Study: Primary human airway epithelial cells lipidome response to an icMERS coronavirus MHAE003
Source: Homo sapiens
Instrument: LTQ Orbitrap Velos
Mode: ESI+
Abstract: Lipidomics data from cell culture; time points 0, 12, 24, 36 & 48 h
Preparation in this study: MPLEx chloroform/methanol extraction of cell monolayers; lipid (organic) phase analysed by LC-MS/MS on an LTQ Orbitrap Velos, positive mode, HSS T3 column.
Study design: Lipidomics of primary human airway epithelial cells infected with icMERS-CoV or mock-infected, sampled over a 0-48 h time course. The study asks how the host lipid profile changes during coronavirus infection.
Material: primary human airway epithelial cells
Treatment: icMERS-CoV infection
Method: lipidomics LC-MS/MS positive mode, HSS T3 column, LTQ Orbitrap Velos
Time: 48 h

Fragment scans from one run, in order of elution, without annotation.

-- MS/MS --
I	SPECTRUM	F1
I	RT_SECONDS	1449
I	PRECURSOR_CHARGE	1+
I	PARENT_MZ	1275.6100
               m/z Relative intensity
-------------------------------------
          469.3276                 17
          470.2639                 16
          525.4768                119
          526.3173                122
          527.4158                 43
          581.4078                238
          582.5170                380
          583.3989                174
          637.5038                475
          638.5009                999
          639.4913                511
          640.6458                 64
          958.1171                 11
         1065.9045                 11

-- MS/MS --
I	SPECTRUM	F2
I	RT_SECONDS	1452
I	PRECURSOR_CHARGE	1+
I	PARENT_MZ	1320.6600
               m/z Relative intensity
-------------------------------------
          308.3633                 85
          353.3309                 80
          380.0016                 77
          419.9877                141
          550.8641                215
          571.0999                 78
          601.0385                 77
          633.0387                118
          648.2867                169
          683.7411                328
          702.2893                182
          705.2656                206
          791.9034                 81
          899.6970                142
         1028.7021                223
         1039.0383                199
         1113.3728                150
         1148.5189                 83
         1153.5973                288
         1228.3549                136
         1244.2246                313
         1266.3420                501
         1293.5312                 79
         1298.0837                569
         1310.8030                104
         1314.7917                179
         1315.8075                999
         1316.4664                606

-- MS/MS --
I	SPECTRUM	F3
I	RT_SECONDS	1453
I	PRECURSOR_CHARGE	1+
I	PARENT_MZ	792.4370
               m/z Relative intensity
-------------------------------------
          347.3528                129
          457.4948                185
          474.1940                248
          489.5436                160
          503.7611                122
          535.4406                128
          594.6265                136
          607.8553                384
          609.4843                141
          621.8011                137
          622.6747                133
          631.6924                150
          651.7913                148
          659.4069                220
          661.6035                315
          680.0691                395
          680.9072                418
          732.7568                478
          734.8701                267
          748.9559                290
          752.2408                127
          758.1964                265
          759.1427                161
          760.7063                187
          772.8788                306
          774.8243                999
          775.7416                429
          783.2646                181

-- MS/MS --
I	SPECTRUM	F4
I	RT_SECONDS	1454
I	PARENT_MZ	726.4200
               m/z Relative intensity
-------------------------------------
          376.4315                120
          605.8531                261
          610.6118                999
          611.7129                564
          614.6772                123
          623.6083                159
          627.7605                552
          628.7049                228
          637.5750                608
          639.6692                168
          649.7129                119
          650.9030                164
          665.5779                274
          666.6837                213
          667.7831                267
          668.9359                229
          670.7385                118
          676.7454                130
          677.7522                498
          689.1281                128
          691.7504                154
          692.7570                518
          694.7246                236
          696.9585                128
          699.4423                709
          707.8014                330
          708.6906                659
          709.7091                226

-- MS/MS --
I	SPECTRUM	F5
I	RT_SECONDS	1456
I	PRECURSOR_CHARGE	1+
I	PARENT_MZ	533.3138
               m/z Relative intensity
-------------------------------------
          266.3264                 23
          315.3399                 13
          343.3994                 12
          377.4535                174
          378.4568                 85
          391.4645                 65
          402.6856                 18
          420.4791                999
          421.4723                293
          444.9470                 14
          446.7945                 15
          460.5359                 21
          470.4279                 13
          472.5211                 16
          473.5268                 45
          474.5630                 20
          475.5004                 37
          476.5575                 44
          477.5001                 54
          486.6515                 18
          487.7011                 26
          488.5422                 26
          497.4865                 33
          498.5111                 16
          514.5569                 69
          515.6738                283
          516.5460                 42
          525.0062                 40

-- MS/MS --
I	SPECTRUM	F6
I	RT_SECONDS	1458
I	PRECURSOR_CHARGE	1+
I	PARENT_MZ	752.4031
               m/z Relative intensity
-------------------------------------
          255.2842                588
          421.4544                160
          451.6627                125
          558.9977                137
          590.1956                127
          594.7006                155
          597.3622                159
          610.7036                173
          611.7399                205
          614.6628                123
          635.5529                188
          637.6257                307
          639.7334                279
          640.7030                259
          653.6404                337
          654.7648                457
          667.2120                243
          690.0929                151
          692.1699                412
          693.6359                134
          694.7742                179
          710.0945                262
          717.9327                123
          718.8966                189
          734.2596                457
          734.9005                999
          735.7864                605
          744.2433                845

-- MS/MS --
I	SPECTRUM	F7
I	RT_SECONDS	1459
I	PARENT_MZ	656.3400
               m/z Relative intensity
-------------------------------------
          140.1434                260
          186.1387                 67
          268.7050                 41
          292.2021                207
          293.2046                159
          346.3326                 50
          376.2598                797
          377.2628                999
          390.2917                 68
          461.4221                 59
          470.1006                 56
          486.4301                 90
          487.4304                215
          502.4132                145
          516.4204                 61
          525.1493                 90
          527.3674                 85
          542.4424                142
          543.4454                641
          544.4466                188
          575.9160                 44
          583.5222                189
          598.5172                 85
          600.2549                 78
          610.4261                 65
          611.4249                792
          640.5456                 83
          644.3574                 43

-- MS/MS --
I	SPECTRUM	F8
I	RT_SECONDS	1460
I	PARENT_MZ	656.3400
               m/z Relative intensity
-------------------------------------
          389.4501                 31
          460.6757                 32
          476.6868                 27
          485.7645                 26
          486.5928                133
          487.6521                182
          488.7237                 42
          500.6721                 25
          502.6506                265
          516.6884                111
          517.7576                 23
          542.6667                194
          543.6738                999
          544.6037                265
          582.8759                 42
          583.7401                128
          584.7719                 36
          598.1442                 26
          598.8192                118
          599.8017                 47
          600.5779                 26
          610.6324                395
          611.6326                868
          622.8214                 49
          638.6566                105
          639.5234                959
          640.7582                124
          641.7968                 23

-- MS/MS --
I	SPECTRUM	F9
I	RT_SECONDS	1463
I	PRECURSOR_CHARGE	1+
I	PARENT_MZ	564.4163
               m/z Relative intensity
-------------------------------------
          424.5115                 22
          462.5617                 18
          480.5742                999
          481.6727                 32
          508.5559                405
          509.2487                 26
          546.6234                 41
          547.6022                 15

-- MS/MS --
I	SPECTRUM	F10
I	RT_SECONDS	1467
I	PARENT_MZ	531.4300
               m/z Relative intensity
-------------------------------------
          265.3051                 20
          377.4421                103
          419.4399                999
          420.2502                 33
          459.5347                 21
          473.5387                 12
          475.4906                 11
          512.6100                 12
          513.5864                 64
          516.5784                 42

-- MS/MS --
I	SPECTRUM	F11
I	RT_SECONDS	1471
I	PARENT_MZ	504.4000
               m/z Relative intensity
-------------------------------------
          141.1500                 25
          392.4437                999
          393.0552                 93
          432.7420                 32
          448.5087                 31
          459.5255                 38
          461.4834                130
          475.6608                 25
          476.6652                 64
          487.5780                 40
          488.5841                109
          489.6602                 43

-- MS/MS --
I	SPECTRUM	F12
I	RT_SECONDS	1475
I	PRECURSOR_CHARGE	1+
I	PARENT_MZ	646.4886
               m/z Relative intensity
-------------------------------------
          380.4219                 13
          422.4984                116
          475.5609                 85
          487.6932                 13
          492.5928                 68
          517.5978                 19
          518.6064                 23
          533.7667                 45
          534.6148                999
          535.5122                 41
          541.6749                 99
          574.6119                 32
          588.6755                 10
          599.7071                182
          628.6744                 13
          629.6425                 11
          631.7049                191

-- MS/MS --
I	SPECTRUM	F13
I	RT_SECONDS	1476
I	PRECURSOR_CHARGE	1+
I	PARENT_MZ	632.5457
               m/z Relative intensity
-------------------------------------
          104.1073                 12
          254.1726                 85
          366.2981                 20
          408.2958                999
          478.4231                 35
          488.2835                 15
          520.4208                629
          632.5466                773

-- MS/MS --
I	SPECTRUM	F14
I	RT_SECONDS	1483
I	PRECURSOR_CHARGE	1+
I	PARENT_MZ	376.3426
               m/z Relative intensity
-------------------------------------
           83.0798                164
           85.0824                113
          111.1028                 36
          113.0838                347
          123.0124                 42
          131.0792                999
          137.1525                 47
          149.0209                 49
          153.1663                 35
          158.9653                 20
          163.1924                 24
          182.1561                 19
          205.2414                 16
          209.2106                 16
          236.2581                 17
          250.2296                 17
          293.3095                174
          313.3056                 25
          315.6701                 19
          318.3235                 21
          320.3889                 73
          331.3257                200
          332.1830                 17
          334.3900                 26
          358.4041                405
          359.3468                 51

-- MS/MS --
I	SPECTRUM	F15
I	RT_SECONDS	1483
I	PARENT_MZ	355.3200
               m/z Relative intensity
-------------------------------------
           95.1131                346
           98.1130                185
          123.1304                581
          124.1119                580
          125.1420                398
          137.1202                240
          151.1933                999
          191.2192                429
          192.2362                529
          233.2615                413
          249.3091                189
          295.3098                520
          299.3436                866

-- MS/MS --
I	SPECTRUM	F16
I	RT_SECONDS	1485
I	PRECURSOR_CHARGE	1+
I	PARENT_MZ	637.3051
               m/z Relative intensity
-------------------------------------
          147.1169                 18
          239.0468                 17
          295.1097                 15
          337.0240                 62
          393.0867                177
          449.1482                 10
          469.1177                 43
          525.1807                415
          581.2428                999
          637.3037                175

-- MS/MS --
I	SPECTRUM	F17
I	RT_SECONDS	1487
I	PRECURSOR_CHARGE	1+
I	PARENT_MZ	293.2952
               m/z Relative intensity
-------------------------------------
          107.0247                143
          151.1771                500
          152.1665                155
          169.2045                123
          179.2191                244
          180.2050                124
          209.0718                469
          217.2285                169
          220.2762                149
          222.2552                118
          250.2888                999
          290.3519                179

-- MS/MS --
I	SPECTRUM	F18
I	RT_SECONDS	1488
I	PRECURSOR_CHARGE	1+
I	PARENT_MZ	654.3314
               m/z Relative intensity
-------------------------------------
          369.3923                 16
          476.4713                 22
          477.4083                 20
          486.6896                112
          500.6575                 35
          501.5967                129
          515.6096                 61
          541.5576                 36
          542.6577                502
          543.6367                 15
          552.6630                 22
          566.8083                 16
          569.2872                 28
          581.5701                 31
          582.6934                 86
          593.6939                 34
          594.6599                 35
          595.7159                 41
          596.7675                 40
          597.7472                 72
          598.5369                 31
          609.7161                 15
          621.7861                 23
          635.8023                 54
          636.7347                122
          637.5544                999
          638.5065                 18
          639.6411                 60

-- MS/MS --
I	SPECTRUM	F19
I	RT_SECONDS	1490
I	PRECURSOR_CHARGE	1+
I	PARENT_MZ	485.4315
               m/z Relative intensity
-------------------------------------
          185.1382                 48
          231.2541                 47
          269.0861                 63
          323.3810                 49
          341.3879                 73
          343.3457                 52
          359.3919                 70
          363.3146                200
          367.3931                 63
          372.3679                 46
          383.4070                 87
          400.4326                 95
          401.3853                 69
          411.4901                 54
          421.4603                 45
          425.3081                237
          427.4460                240
          428.4398                 63
          429.3410                348
          440.5182                219
          441.4595                 48
          443.4229                190
          449.4678                 48
          457.4613                 58
          466.6520                296
          467.5052                999
          468.4636                286
          476.8562                 57

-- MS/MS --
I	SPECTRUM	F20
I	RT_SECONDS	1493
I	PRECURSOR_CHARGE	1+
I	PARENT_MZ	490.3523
               m/z Relative intensity
-------------------------------------
          308.3688                 14
          347.2714                194
          399.4356                 19
          415.3570                 11
          416.3820                 44
          417.3835                 33
          427.4575                 21
          430.4884                 12
          431.5245                 17
          433.3823                 34
          434.3638                119
          445.5419                 51
          454.5466                 13
          455.4680                 12
          473.4695                999
          474.2705                 26

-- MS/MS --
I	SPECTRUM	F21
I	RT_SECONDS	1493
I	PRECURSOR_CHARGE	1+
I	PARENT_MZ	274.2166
               m/z Relative intensity
-------------------------------------
           81.9801                 66
          119.0767                 10
          131.8797                 14
          135.1060                 22
          145.0439                 28
          149.1406                 48
          169.1598                 67
          171.1698                 23
          190.1305                100
          191.2281                 36
          196.1874                 21
          201.0988                105
          202.2241                 78
          215.1111                 29
          230.2909                 34
          232.1973                 67
          257.3236                999

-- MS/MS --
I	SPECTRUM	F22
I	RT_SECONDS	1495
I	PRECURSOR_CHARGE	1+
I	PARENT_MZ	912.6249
               m/z Relative intensity
-------------------------------------
          227.2453                110
          340.1536                 93
          341.1849                 14
          510.2910                 12
          520.2766                 25
          537.5154                 40
          538.3093                999
          539.3203                141
          556.2896                 75
          557.3548                 27
          652.7946                 15
          722.4432                 12
          773.7726                 18
          799.9672                 30
          800.9268                 35
          827.6627                 39
          828.7616                 12
          836.7633                 16
          851.8151                 14
          852.8730                 18
          854.7577                 12
          868.8892                 15
          871.9521                 25
          877.9495                 14
          894.2164                 24
          895.1995                171
          895.8573                271
          896.5354                 17

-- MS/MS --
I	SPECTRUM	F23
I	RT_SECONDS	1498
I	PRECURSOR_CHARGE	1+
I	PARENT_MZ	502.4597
               m/z Relative intensity
-------------------------------------
          140.1696                363
          334.3726                 36
          361.4333                 90
          364.4510                 61
          371.4365                 56
          374.4124                 36
          391.4694                224
          392.4317                 58
          401.4828                 52
          403.7040                 41
          418.4146                 48
          424.1492                 47
          428.5234                 51
          439.5406                 96
          441.7053                 60
          445.4466                164
          446.4229                213
          455.8200                 43
          457.4908                294
          458.5139                 46
          459.5186                 92
          460.5398                 61
          467.5658                 95
          470.5403                 45
          483.6622                209
          484.5807                946
          485.5195                999
          494.0688                107

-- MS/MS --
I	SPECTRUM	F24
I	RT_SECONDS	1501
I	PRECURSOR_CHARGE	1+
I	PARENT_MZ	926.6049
               m/z Relative intensity
-------------------------------------
          235.2435                 49
          310.2814                262
          451.2363                 97
          463.4911                 51
          485.4241                 45
          569.6470                 84
          613.6727                128
          657.7004                 73
          701.9617                 41
          745.7974                 57
          771.0082                128
          772.8152                 50
          787.8860                 41
          813.9026                604
          814.8833                999
          839.9941                 41
          841.8597                 58
          843.9934                 51
          853.8066                 44
          865.8586                108
          867.9752                 38
          873.9730                 54
          883.0480                 44
          890.1566                 39
          894.6959                 43
          908.1783                 65
          909.1708                215
          909.8459                623

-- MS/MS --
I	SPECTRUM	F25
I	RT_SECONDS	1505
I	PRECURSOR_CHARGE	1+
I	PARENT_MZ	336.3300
               m/z Relative intensity
-------------------------------------
          137.1225                 90
          139.1603                 83
          142.0472                106
          168.1630                 83
          182.2286                 93
          205.2630                227
          221.2605                236
          278.2913                 62
          302.2946                116
          320.1625                999

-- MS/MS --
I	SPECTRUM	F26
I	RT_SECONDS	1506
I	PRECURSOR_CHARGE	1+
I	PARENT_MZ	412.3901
               m/z Relative intensity
-------------------------------------
          129.0806                 26
          203.2245                 31
          229.2795                 34
          245.2432                 29
          247.1652                 39
          273.3228                 59
          275.1708                 27
          287.3012                140
          291.3549                 98
          309.3745                 43
          315.3571                 26
          329.3676                 58
          339.3171                 46
          343.4090                 36
          352.7046                 29
          354.3676                 54
          355.4350                112
          357.2675                663
          357.9841                 66
          367.2965                416
          371.4065                 68
          377.4602                 82
          382.4071                 28
          394.4820                266
          395.4380                999

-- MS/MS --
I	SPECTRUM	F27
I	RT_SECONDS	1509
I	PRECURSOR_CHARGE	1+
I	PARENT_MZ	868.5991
               m/z Relative intensity
-------------------------------------
          228.1318                139
          271.2365                 20
          287.3455                 20
          303.3430                 38
          309.3640                119
          310.2133                 19
          387.4667                 18
          431.4584                 66
          487.5393                 90
          519.5481                 18
          526.5825                 19
          531.6631                 60
          563.3558                 17
          644.6858                 57
          669.6927                 31
          681.7488                 29
          714.6254                 17
          755.8986                 94
          756.8264                181
          781.8201                 19
          783.0234                 16
          783.7997                 31
          807.7415                 24
          808.9543                 29
          850.0292                 36
          850.9348                133
          851.8190                999
          852.7765                 16

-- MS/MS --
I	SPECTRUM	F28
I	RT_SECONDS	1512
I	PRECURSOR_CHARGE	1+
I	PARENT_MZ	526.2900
               m/z Relative intensity
-------------------------------------
          104.1071                 66
          105.1103                 17
          167.9797                270
          184.0733                141
          185.0769                 42
          185.9901                 28
          186.0784                 15
          465.2353                999
          483.2462                 45
          526.2878                743

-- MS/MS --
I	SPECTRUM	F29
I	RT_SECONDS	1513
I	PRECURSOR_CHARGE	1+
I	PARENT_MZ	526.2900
               m/z Relative intensity
-------------------------------------
          168.1351                 28
          184.1187                 22
          327.3424                 14
          463.5635                 22
          465.3969                999
          466.2748                 38
          470.4489                 16
          481.5365                 15
          482.7231                 13
          507.5544                134
          508.5309                133
          509.5031                 59

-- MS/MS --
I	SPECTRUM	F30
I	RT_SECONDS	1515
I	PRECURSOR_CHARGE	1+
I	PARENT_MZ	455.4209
               m/z Relative intensity
-------------------------------------
          140.1375                999
          140.9289                 44
          183.1850                 19
          213.1782                675
          213.8396                 84
          255.2584                 13
          267.2193                 16
          269.3104                 15
          311.3544                 13
          329.2283                 13
          341.4173                 14
          351.4076                 13
          353.3390                 13
          362.4334                 25
          364.4519                159
          365.4211                 15
          371.3883                 17
          380.4057                 28
          392.4458                 27
          395.3809                 53
          397.4762                 36
          399.3649                114
          410.4956                 57
          420.4041                 19
          423.4735                 38
          427.4727                 24
          436.5236                 78
          437.4904                398
